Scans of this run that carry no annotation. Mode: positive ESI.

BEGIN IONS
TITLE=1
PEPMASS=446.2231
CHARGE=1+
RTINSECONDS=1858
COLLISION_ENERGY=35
135.0582 100
136.0137 48
242.0894 5
267.9642 5
296.8082 66
297.8303 42
318.1104 10
342.1565 9
401.8791 7
403.2144 7
411.3414 20
412.3432 5
429.3901 34
430.1542 7
END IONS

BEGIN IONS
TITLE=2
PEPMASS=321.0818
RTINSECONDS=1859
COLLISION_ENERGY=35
126.9592 24
144.9523 76
162.8069 100
176.9756 10
219.0578 11
234.1890 5
243.0744 4
258.1619 6
271.8295 5
274.9464 14
284.9105 19
293.2507 14
303.2213 66
304.2635 7
END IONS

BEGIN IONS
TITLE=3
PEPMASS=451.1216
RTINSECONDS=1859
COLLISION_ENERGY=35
157.0219 2
275.1007 6
317.1938 7
319.1515 100
320.1256 3
361.2025 4
433.3096 2
END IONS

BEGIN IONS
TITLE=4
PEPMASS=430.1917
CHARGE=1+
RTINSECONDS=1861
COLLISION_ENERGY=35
162.9311 9
236.8969 5
302.9361 5
320.2336 8
320.9675 68
338.2851 15
338.9064 100
384.2010 3
391.1232 3
411.2733 3
END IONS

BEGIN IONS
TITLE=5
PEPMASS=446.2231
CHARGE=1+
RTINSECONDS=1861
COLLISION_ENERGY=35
134.9654 100
135.9122 39
267.9429 6
285.2115 13
296.7328 30
297.7773 30
310.1061 10
318.1664 7
358.3317 5
359.3229 4
366.2068 5
400.9533 15
429.1776 36
429.9138 9
END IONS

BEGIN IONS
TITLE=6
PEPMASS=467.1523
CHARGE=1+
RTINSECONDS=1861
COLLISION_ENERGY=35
231.8535 25
287.1288 25
288.0574 35
300.2199 38
320.9439 20
336.1443 23
337.4075 28
387.2750 28
396.0085 25
398.3358 20
422.3221 70
426.1751 50
449.3790 35
450.2632 100
END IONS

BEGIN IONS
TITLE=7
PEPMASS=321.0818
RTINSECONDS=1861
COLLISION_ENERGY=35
126.8655 22
144.8809 40
148.9987 9
162.8471 96
233.0965 13
261.2091 13
275.0846 9
277.3199 15
284.9520 28
292.7963 9
297.7735 8
303.0076 100
311.6647 20
312.2760 20
END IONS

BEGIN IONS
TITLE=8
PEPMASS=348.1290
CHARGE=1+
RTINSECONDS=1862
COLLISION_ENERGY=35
168.9899 100
174.0780 9
180.0538 19
207.1427 9
217.0451 5
225.1912 11
233.9071 4
284.2664 7
302.1790 15
313.2531 7
315.9543 8
330.1594 43
330.9120 60
339.1021 4
END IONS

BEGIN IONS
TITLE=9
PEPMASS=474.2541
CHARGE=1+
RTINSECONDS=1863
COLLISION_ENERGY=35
134.9319 100
178.0620 8
181.0481 4
241.1542 4
258.8264 5
266.8990 21
295.0724 10
296.2391 12
296.8794 13
310.0684 6
342.2030 11
345.0805 5
428.3637 3
456.3972 4
END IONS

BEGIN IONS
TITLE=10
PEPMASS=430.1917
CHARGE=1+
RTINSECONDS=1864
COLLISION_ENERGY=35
144.8630 2
162.8370 6
236.9638 5
302.8488 3
320.2393 15
320.9870 55
338.8539 100
384.1603 3
412.2375 2
412.9485 13
END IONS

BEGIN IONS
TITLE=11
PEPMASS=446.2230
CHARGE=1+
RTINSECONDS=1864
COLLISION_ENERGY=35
135.0417 100
135.9691 18
196.7941 5
259.1620 6
296.8337 32
297.8526 20
318.1760 12
381.3670 6
406.3437 5
411.3455 4
425.1526 14
429.3195 20
430.3129 6
437.8304 16
END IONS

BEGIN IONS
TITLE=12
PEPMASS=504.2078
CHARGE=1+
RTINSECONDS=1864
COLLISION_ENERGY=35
151.9379 6
170.0618 15
375.1531 3
450.2531 6
466.3517 3
468.3310 14
486.3456 100
END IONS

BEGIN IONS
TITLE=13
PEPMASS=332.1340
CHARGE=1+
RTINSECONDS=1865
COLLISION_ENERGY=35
144.9421 7
152.8718 15
162.9746 9
170.0482 30
180.0350 87
193.0717 5
219.0067 100
231.0642 4
243.1099 9
261.1079 60
279.0593 72
286.0316 5
314.2364 17
315.0264 18
END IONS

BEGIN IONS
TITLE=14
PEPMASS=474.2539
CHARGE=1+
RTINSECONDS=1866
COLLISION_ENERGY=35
135.0161 100
178.1451 4
181.0693 7
211.2082 3
258.7878 6
294.9799 10
296.8030 19
310.2010 18
327.0832 2
342.2882 12
344.9420 5
429.2092 2
430.2951 4
456.2740 3
END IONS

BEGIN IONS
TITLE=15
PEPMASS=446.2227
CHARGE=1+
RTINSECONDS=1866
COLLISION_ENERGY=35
135.0356 100
177.9910 2
266.8686 12
277.2425 2
284.1735 9
297.0757 11
317.1243 2
401.6676 2
428.3960 7
429.2149 6
END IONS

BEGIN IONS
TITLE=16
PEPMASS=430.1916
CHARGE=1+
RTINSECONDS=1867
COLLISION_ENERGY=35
162.9418 5
236.8359 3
302.8928 6
320.0692 6
320.9444 57
338.3781 13
339.0002 100
356.2652 3
384.0911 5
391.2698 9
400.3925 2
411.2588 10
412.1589 9
412.9807 7
END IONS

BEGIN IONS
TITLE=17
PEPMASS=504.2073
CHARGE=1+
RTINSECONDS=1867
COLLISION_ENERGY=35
152.0428 8
170.0649 16
375.3066 5
444.4681 2
450.1652 4
452.9504 3
468.3153 13
486.2896 100
END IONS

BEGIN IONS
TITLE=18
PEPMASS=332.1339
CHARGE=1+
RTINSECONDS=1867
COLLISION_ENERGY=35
106.9632 9
145.0175 8
153.0136 15
162.8806 7
170.0099 25
172.9466 7
180.0521 100
193.1005 6
218.9560 94
242.9494 6
261.1139 52
278.9921 70
314.3573 19
315.1125 10
END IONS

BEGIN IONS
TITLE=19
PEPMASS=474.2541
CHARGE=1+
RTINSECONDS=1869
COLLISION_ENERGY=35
135.0325 100
145.0019 3
163.8006 4
177.9288 10
181.0532 10
266.9163 18
296.7156 18
310.0801 12
340.2180 4
342.2037 10
345.2568 9
399.4240 3
402.2397 3
459.1791 5
END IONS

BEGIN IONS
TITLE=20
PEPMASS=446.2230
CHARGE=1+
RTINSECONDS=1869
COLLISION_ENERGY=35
135.0492 100
229.9373 4
266.9803 9
272.1120 11
284.1104 17
297.0349 28
299.1660 10
317.0928 6
347.1710 4
357.3885 6
402.3586 7
404.9309 6
428.0185 18
428.9969 11
END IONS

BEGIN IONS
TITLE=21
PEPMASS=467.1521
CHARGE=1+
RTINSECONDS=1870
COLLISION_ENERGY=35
139.9899 33
191.1109 38
276.2311 83
289.0244 26
337.0482 67
364.0885 41
385.0846 41
402.2003 31
421.1787 41
427.2690 31
430.3791 36
436.0773 34
447.8970 38
449.0943 100
END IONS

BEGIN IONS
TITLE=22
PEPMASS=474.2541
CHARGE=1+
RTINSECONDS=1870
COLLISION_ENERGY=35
134.9858 100
135.9978 22
266.8352 20
295.1019 20
296.2012 29
296.9416 23
298.0166 9
310.0067 11
312.3758 15
345.3829 17
386.6731 10
429.0700 24
452.7485 10
457.3814 52
END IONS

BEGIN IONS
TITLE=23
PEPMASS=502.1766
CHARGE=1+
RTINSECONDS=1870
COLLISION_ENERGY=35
230.9265 16
248.9918 19
260.8866 8
273.1313 4
290.9969 14
302.7472 13
325.9995 8
370.1109 11
371.0022 6
389.0725 18
406.9289 66
424.3632 16
425.0100 100
484.2759 9
END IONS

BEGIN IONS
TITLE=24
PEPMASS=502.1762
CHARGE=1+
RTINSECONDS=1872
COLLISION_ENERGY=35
231.0024 27
248.8862 11
260.9532 4
290.9709 20
302.8943 9
320.3624 4
321.0446 8
370.0999 5
389.0648 22
406.9561 55
424.8212 100
449.0278 3
484.3382 7
492.8300 4
END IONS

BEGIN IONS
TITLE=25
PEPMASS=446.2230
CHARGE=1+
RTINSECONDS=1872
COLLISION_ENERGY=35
135.0627 100
214.1743 7
266.7885 11
284.0717 12
285.0892 8
296.7067 57
299.2360 16
339.1959 7
352.3345 15
383.0324 8
384.8519 7
424.3692 9
428.6659 18
429.3233 8
END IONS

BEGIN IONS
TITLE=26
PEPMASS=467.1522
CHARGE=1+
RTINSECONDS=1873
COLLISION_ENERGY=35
287.1390 14
304.3416 13
310.2328 18
336.2871 26
350.6864 15
394.7896 79
403.2465 34
406.8674 44
412.8654 20
423.0922 18
431.1782 13
448.1955 17
449.2547 100
460.3092 21
END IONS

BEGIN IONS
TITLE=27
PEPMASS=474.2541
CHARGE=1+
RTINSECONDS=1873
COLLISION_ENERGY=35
135.0605 23
225.1166 41
258.8810 29
306.9480 34
310.0782 36
311.2197 21
329.2031 46
342.2642 23
372.2874 23
410.7790 24
431.1934 30
434.9055 22
457.4266 100
458.3396 54
END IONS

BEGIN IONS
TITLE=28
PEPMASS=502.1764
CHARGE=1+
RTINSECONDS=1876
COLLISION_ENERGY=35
212.9272 3
231.0462 19
248.9285 17
273.1133 5
290.8188 11
303.1266 5
320.9358 8
326.0908 4
389.1366 18
406.8255 57
424.9077 100
484.2725 7
END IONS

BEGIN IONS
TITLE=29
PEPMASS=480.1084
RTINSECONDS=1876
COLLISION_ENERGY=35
163.9366 12
180.9908 42
310.1964 22
317.2271 4
318.1616 2
351.1182 100
360.2522 2
405.2570 13
444.6635 11
461.7101 4
462.3788 15
END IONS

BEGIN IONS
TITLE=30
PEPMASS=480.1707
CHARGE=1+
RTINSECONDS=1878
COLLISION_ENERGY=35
163.9754 4
181.0233 43
215.0026 5
310.1198 30
315.2079 4
351.0645 100
405.1340 20
462.3941 28
END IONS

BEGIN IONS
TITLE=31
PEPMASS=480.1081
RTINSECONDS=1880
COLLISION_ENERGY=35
163.9727 6
181.0299 29
310.0961 18
315.1337 5
333.0061 6
351.0710 100
405.2024 11
432.9544 3
444.6968 6
461.3000 4
462.2919 16
END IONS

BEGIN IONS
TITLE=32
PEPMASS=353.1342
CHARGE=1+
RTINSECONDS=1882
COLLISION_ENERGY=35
182.0264 4
335.1707 100
336.2203 24
END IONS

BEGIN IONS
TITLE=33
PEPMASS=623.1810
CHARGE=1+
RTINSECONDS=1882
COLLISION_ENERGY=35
285.0165 20
367.1671 25
392.6879 20
411.4328 44
418.2167 33
429.1448 100
446.1346 15
491.4455 20
494.3443 80
524.5673 16
577.1508 15
586.6884 30
604.0923 21
605.2681 74
END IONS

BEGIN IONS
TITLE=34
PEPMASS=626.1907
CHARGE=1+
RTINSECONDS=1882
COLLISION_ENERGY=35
178.1089 3
281.1949 4
302.1324 87
418.1332 3
456.2674 10
464.2443 100
507.8662 3
523.2489 2
535.6608 6
608.4406 11
END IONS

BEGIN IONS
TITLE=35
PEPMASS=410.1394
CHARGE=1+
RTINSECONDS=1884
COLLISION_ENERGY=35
178.0803 5
263.0757 6
264.0526 8
281.1449 100
335.1563 2
392.2285 2
END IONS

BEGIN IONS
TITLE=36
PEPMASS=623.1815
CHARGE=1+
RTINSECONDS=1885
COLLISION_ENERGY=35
261.2401 23
411.1295 63
425.1810 44
426.3253 51
428.6884 98
433.8926 36
442.0682 24
443.2622 32
477.1216 36
494.1777 100
579.6348 26
585.9714 29
586.8621 55
604.8033 23
END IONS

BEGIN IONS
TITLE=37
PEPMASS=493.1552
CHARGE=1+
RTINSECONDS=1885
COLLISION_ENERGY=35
168.9091 25
235.2545 19
311.3380 12
316.6572 11
329.2108 12
331.1823 54
395.3526 20
447.1711 11
449.2940 100
453.8939 32
457.1272 15
463.4582 13
474.6668 24
475.3214 44
END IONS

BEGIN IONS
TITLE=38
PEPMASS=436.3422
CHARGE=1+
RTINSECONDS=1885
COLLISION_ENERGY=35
187.9536 2
228.8819 2
235.0629 3
250.0910 3
289.0787 4
291.0792 2
371.3585 2
391.1653 100
418.2418 13
419.2222 4
426.7510 3
427.3739 4
END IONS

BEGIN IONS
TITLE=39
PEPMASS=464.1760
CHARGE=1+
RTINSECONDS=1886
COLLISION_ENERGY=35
150.1726 26
177.0799 39
219.0629 57
258.7931 44
260.8652 51
278.9138 47
295.0144 58
302.2011 52
312.3282 34
314.9161 100
332.1867 48
427.0818 23
428.2590 23
446.2881 57
END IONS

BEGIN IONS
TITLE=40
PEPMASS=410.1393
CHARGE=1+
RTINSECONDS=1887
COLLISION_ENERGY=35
178.0739 4
213.0050 2
263.0863 6
264.0593 8
281.1382 100
392.2121 3
END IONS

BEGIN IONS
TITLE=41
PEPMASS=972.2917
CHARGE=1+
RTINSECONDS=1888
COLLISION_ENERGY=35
339.1383 30
393.2495 5
450.1451 4
468.2042 56
486.0808 41
519.0319 8
630.3376 6
648.2840 31
681.3284 8
792.3564 10
810.1945 100
843.3306 60
897.4797 6
954.2800 20
END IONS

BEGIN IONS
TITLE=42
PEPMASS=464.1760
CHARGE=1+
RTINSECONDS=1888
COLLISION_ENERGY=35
130.9790 16
177.0556 16
181.2292 17
218.9920 40
248.8695 16
276.9905 15
278.9987 49
284.0822 21
295.1351 56
311.9508 45
314.9340 100
332.1992 26
335.1652 17
446.3548 36
END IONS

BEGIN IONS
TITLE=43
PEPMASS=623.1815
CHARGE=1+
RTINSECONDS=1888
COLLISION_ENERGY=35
388.8951 37
402.9789 34
424.9214 45
429.2324 100
460.2687 43
477.3018 42
494.3966 71
517.5905 96
518.8506 34
587.5748 74
600.6263 63
604.8087 32
605.4136 84
613.0876 73
END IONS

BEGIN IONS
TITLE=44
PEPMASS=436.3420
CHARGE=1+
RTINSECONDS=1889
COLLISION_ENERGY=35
148.9736 5
235.1147 3
274.0973 5
289.1714 5
390.9954 100
399.0649 2
418.3009 7
END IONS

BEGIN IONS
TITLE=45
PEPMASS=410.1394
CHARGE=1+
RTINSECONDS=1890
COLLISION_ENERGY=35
178.0740 6
213.1066 3
245.8649 2
263.0646 5
264.0867 9
281.0963 100
392.2260 3
END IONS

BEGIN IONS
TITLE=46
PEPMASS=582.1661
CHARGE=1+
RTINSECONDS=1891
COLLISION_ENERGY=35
189.0167 19
207.1196 46
231.0426 33
249.1056 73
273.0878 9
317.0326 10
323.1241 8
335.0616 12
352.9919 100
370.8725 10
388.9918 51
407.0020 25
424.9703 10
442.2161 13
END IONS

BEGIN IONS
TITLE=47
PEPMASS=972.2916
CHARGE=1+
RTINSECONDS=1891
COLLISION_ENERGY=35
339.1573 24
393.1957 6
467.4810 7
468.2354 60
486.2127 32
519.0850 5
630.1657 6
648.1924 26
681.0734 5
792.3236 12
810.1678 100
842.6627 10
843.3550 28
954.2466 16
END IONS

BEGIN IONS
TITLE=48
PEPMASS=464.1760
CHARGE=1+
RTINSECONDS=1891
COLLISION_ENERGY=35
176.8909 13
219.0885 43
258.8822 26
261.0891 14
279.1595 22
282.3344 10
294.7781 63
302.2642 35
312.2665 13
314.8290 100
332.1942 42
360.3275 8
388.9872 12
446.3418 30
END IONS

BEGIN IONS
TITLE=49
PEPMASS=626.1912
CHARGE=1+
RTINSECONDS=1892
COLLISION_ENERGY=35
213.0790 7
302.1118 74
434.3768 2
456.4633 4
464.1080 100
476.3115 2
493.8565 3
608.0630 11
END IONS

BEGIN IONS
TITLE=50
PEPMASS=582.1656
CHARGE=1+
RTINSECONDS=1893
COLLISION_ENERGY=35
165.0226 7
189.0714 22
207.0891 45
231.0015 42
249.0809 77
260.9314 7
335.0103 12
353.0270 100
371.0160 10
388.9088 42
406.0590 9
407.1086 31
424.9122 8
442.1169 10
END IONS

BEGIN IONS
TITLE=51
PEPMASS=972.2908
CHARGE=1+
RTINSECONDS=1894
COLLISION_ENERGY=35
339.1991 31
393.1093 9
468.1237 81
486.1661 42
630.2518 15
648.1070 24
681.0044 15
792.1436 24
809.0050 5
810.1836 100
843.2875 40
897.2554 7
953.7872 12
954.4475 23
END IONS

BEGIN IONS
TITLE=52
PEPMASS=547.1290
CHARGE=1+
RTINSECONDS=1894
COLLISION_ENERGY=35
249.2786 20
353.0900 25
371.2377 19
384.3237 23
385.1755 36
417.1027 31
470.7292 20
472.4857 32
474.1849 23
486.0716 27
501.0522 100
511.8004 20
528.3893 28
529.4601 34
END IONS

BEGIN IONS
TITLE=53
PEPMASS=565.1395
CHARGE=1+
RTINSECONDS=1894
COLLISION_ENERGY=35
282.1906 24
331.2232 27
389.1626 53
405.2021 27
423.4813 24
436.1002 24
446.5352 29
470.8809 37
499.1574 25
528.1771 51
544.7436 29
547.1755 100
552.0533 23
556.6010 23
END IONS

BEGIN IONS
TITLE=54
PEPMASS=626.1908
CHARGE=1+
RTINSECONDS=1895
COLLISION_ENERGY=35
213.1510 10
214.9344 2
302.1030 91
359.3960 3
367.4047 2
409.7583 2
440.4579 2
445.9090 3
456.4431 9
463.5150 21
464.2581 100
511.3764 2
608.2374 10
616.4671 3
END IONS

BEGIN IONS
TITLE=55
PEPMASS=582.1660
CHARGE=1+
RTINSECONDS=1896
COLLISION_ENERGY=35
165.0213 8
189.0235 29
207.0275 57
231.0177 52
249.0394 83
317.1268 9
335.0972 14
353.1823 100
370.9471 12
388.9625 59
406.3338 17
407.1503 23
425.1436 9
442.1190 20
END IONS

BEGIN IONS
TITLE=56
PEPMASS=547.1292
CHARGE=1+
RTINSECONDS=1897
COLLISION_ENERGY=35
212.9164 20
249.1075 24
348.1373 41
352.9425 44
365.0959 43
371.3425 61
385.3334 40
430.0809 44
444.7110 19
511.2291 60
523.9091 32
528.4652 100
529.2372 28
530.2045 17
END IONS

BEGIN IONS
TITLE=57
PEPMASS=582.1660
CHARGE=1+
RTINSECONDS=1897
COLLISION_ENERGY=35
189.0209 21
207.0191 41
230.9881 40
249.1107 66
250.1384 10
332.1592 11
335.0736 12
352.9966 100
354.0688 16
371.0452 13
389.0140 45
406.9134 24
421.1642 36
442.1487 12
END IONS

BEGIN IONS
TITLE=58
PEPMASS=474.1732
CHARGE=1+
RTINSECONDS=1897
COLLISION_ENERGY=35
327.2312 100
345.1482 28
456.2450 20
END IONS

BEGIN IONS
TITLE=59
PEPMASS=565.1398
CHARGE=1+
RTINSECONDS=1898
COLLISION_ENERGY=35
211.2339 15
271.1911 18
310.2951 38
337.2631 18
353.1588 35
382.2219 36
402.2568 13
405.7588 22
418.2388 17
448.7107 21
459.3291 22
488.2592 16
546.3961 100
547.2335 93
END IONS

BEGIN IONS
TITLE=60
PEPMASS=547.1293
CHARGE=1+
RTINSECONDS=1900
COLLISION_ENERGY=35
326.2600 37
335.1343 49
353.1761 25
384.2281 57
385.2126 67
389.3281 27
394.1590 29
411.6777 37
448.2959 33
484.8388 27
501.1519 27
524.4302 31
528.1981 67
529.3071 100
END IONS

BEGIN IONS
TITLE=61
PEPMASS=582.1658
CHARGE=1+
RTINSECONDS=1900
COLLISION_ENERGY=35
188.9745 20
207.1123 47
231.0186 36
249.0732 68
298.2205 14
332.2540 23
335.1684 15
352.9810 100
354.0004 23
371.1635 16
388.9655 46
406.9803 30
421.2369 75
450.3333 14
END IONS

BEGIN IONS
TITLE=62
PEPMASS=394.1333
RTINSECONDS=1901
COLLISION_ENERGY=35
133.0384 2
143.0613 4
151.0781 6
167.8948 12
186.0858 6
214.0248 100
232.0565 81
247.1183 22
256.1286 5
265.0727 6
328.1367 3
358.2208 5
376.2132 22
END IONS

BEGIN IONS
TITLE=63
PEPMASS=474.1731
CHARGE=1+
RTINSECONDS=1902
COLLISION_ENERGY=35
327.1624 100
345.1904 27
456.2194 21
END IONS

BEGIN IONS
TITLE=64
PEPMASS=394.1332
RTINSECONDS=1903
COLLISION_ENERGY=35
143.0115 5
151.0338 10
168.0057 14
185.9868 9
214.0672 100
231.9493 85
238.1204 5
247.0757 19
256.1287 5
265.1004 3
271.1189 3
340.2443 3
358.2440 11
376.3369 23
END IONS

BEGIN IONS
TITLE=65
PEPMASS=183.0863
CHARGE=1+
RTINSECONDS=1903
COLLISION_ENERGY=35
68.9108 4
98.9767 3
110.9981 3
128.9607 11
141.8149 31
146.9189 61
165.0142 100
END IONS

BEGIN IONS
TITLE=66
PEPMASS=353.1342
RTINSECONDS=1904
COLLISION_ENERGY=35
182.0928 5
231.0883 4
249.1305 9
335.1427 100
336.2407 14
END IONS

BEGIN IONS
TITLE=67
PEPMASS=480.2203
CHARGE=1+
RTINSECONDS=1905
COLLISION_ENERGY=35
248.2168 12
333.2077 5
351.0465 3
377.2783 50
395.1133 100
462.1092 4
END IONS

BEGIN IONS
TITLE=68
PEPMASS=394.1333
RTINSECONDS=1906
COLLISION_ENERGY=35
143.0149 4
151.0305 8
162.9362 4
168.0632 10
168.8093 3
186.0982 6
214.0438 100
232.0356 87
238.0415 3
247.1571 35
256.1859 3
265.0450 11
358.1597 8
376.2364 24
END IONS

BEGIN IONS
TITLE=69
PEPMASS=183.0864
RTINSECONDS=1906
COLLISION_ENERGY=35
68.9218 3
98.9234 4
110.9085 3
128.9249 10
141.9079 25
146.9918 57
165.0022 100
END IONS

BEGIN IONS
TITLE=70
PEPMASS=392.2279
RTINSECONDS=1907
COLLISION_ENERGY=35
120.9786 8
149.0298 93
150.0997 23
166.9415 90
184.9731 14
212.1405 100
230.0597 73
245.2326 27
262.9838 8
280.0114 17
294.9853 8
332.3839 8
374.1867 92
383.2296 28
END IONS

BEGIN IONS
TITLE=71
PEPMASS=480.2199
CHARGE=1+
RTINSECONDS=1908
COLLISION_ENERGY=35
248.2451 9
333.2440 6
351.0558 2
377.2758 47
395.1235 100
462.1867 3
END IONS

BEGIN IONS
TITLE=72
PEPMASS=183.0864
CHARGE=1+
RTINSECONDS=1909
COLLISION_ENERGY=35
110.9652 4
128.9278 11
141.8864 29
146.9961 62
165.0002 100
END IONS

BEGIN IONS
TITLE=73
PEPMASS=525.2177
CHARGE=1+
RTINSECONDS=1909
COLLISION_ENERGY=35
258.8386 7
314.2628 11
327.3165 12
345.2288 80
349.4326 14
363.2670 20
378.0674 9
454.7867 11
458.7036 12
480.5141 11
494.5196 25
505.1481 16
507.0587 100
507.7650 14
END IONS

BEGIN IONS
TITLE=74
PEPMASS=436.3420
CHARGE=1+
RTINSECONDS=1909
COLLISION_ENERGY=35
148.8822 3
234.8825 4
279.1670 4
289.1652 7
313.2614 2
383.7890 2
390.4742 13
391.1610 100
414.8356 3
418.1652 9
418.7967 2
427.3987 2
END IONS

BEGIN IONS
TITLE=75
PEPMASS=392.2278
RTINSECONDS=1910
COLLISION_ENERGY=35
139.1442 7
148.9930 100
150.0169 12
166.1224 25
167.0127 90
184.9823 7
212.0095 86
230.0552 70
245.0994 27
279.0793 13
347.3263 15
374.3213 43
375.9152 8
383.3053 27
END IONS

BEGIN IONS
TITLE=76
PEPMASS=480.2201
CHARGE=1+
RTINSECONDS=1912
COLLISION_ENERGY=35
248.1855 9
333.1564 4
351.2490 3
377.2839 50
395.1404 100
462.3486 2
END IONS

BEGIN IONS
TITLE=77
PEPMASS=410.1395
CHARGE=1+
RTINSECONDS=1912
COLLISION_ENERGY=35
178.0048 6
263.0568 10
264.0690 8
281.1493 100
392.2250 4
END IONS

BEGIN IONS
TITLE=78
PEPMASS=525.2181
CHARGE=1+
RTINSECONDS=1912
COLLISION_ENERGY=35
187.2379 3
216.0247 6
326.8964 9
345.1981 43
349.3410 6
378.2159 13
385.2802 6
444.0557 4
450.1218 13
461.3248 5
463.7326 9
507.0618 100
510.4258 10
514.8290 5
END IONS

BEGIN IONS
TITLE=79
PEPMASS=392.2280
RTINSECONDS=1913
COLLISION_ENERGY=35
148.9235 86
167.0190 95
185.0716 5
187.0620 5
212.1204 100
230.0551 91
245.1558 31
271.9477 5
278.9954 26
303.2919 9
329.1920 5
347.3651 6
374.1281 33
383.3820 17
END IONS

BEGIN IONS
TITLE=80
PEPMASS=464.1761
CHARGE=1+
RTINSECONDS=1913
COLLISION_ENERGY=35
148.8587 29
218.9068 21
260.2895 33
294.9413 100
302.1985 25
307.2345 20
312.1865 21
314.8910 29
334.9868 19
371.6566 22
388.3786 25
390.7436 20
432.3079 25
446.2965 78
END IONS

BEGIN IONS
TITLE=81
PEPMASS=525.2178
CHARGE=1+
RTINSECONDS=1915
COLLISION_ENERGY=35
182.8258 7
327.0772 37
345.0308 64
363.3023 21
396.2659 26
409.1387 11
416.4152 15
422.1629 15
439.1053 7
450.3468 8
458.3273 19
481.7514 9
487.3071 10
507.1726 100
END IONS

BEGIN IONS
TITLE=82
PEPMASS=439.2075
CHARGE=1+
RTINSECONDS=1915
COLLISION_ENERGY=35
217.1058 3
249.1093 100
250.0915 8
END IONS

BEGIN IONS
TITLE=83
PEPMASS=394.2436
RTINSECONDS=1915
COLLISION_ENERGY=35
142.9906 4
151.1058 8
167.9857 9
168.8602 2
186.0274 5
214.0488 100
232.0108 83
238.1422 3
247.0742 17
256.1079 4
265.0402 5
328.1803 3
358.2174 5
376.2351 13
END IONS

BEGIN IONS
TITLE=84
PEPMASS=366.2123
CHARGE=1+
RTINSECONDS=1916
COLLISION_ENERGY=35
150.9719 5
162.8801 11
168.7896 14
191.1244 4
204.0326 5
242.8116 3
246.9422 4
284.1896 3
313.3018 4
318.1905 4
331.2526 15
348.1996 100
348.9452 6
363.8995 4
END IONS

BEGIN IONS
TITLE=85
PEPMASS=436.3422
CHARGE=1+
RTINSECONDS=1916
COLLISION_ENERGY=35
148.9698 3
187.9707 3
235.0413 2
272.1251 3
273.1996 3
274.2429 5
289.1392 18
302.3146 3
307.2282 4
390.3760 8
391.1071 100
408.2932 6
418.2444 13
426.8628 4
END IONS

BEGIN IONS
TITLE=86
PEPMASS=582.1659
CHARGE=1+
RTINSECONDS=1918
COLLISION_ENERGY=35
189.0211 16
207.1381 40
231.0234 42
249.0502 64
335.0671 9
353.0854 100
370.9333 13
389.0200 51
405.3726 14
406.4333 15
407.1414 25
424.8104 9
442.1501 15
450.2730 10
END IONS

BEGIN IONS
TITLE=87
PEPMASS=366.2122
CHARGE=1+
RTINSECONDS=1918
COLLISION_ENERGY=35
123.0667 4
151.1407 12
159.0517 6
162.8911 5
168.8442 19
190.9075 5
204.1051 10
312.8412 10
321.0859 19
325.7648 4
331.3098 14
348.1751 100
349.0797 13
356.7782 15
END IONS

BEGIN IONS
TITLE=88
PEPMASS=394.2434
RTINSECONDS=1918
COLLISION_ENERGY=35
132.9745 3
143.0170 4
150.9886 11
162.9007 2
167.9497 13
186.0477 6
214.0194 100
231.9809 84
238.0204 3
247.0730 12
256.1384 3
328.2020 3
358.1667 5
376.1848 14
END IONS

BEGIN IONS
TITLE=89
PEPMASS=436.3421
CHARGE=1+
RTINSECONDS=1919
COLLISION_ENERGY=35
148.9803 4
260.7693 6
272.1411 3
274.0783 5
289.1670 14
390.9889 100
391.8191 4
404.0715 4
418.3287 4
423.5118 2
427.1917 4
427.8119 2
END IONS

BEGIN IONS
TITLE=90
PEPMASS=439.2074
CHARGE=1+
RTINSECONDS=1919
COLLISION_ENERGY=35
217.0409 2
249.1013 100
250.1295 10
421.2305 2
END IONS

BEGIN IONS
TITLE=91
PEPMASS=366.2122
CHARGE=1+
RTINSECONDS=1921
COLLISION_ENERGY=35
124.0348 8
151.0621 13
168.8857 35
190.9820 31
203.2231 13
246.8655 8
285.0263 26
313.3315 11
331.2618 63
333.9081 15
347.7232 16
348.3413 100
349.0823 13
356.6587 14
END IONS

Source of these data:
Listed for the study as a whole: Petroselinum crispum, blank sample
Instrument: LTQ-FT (Thermo Fisher Scientific)
This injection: organism: Petroselinum crispum; tissue: root; treatment: cultivation shelf grown, 34S labeled; cultivar: Paramount
Data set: LC-MS analysis of parsley
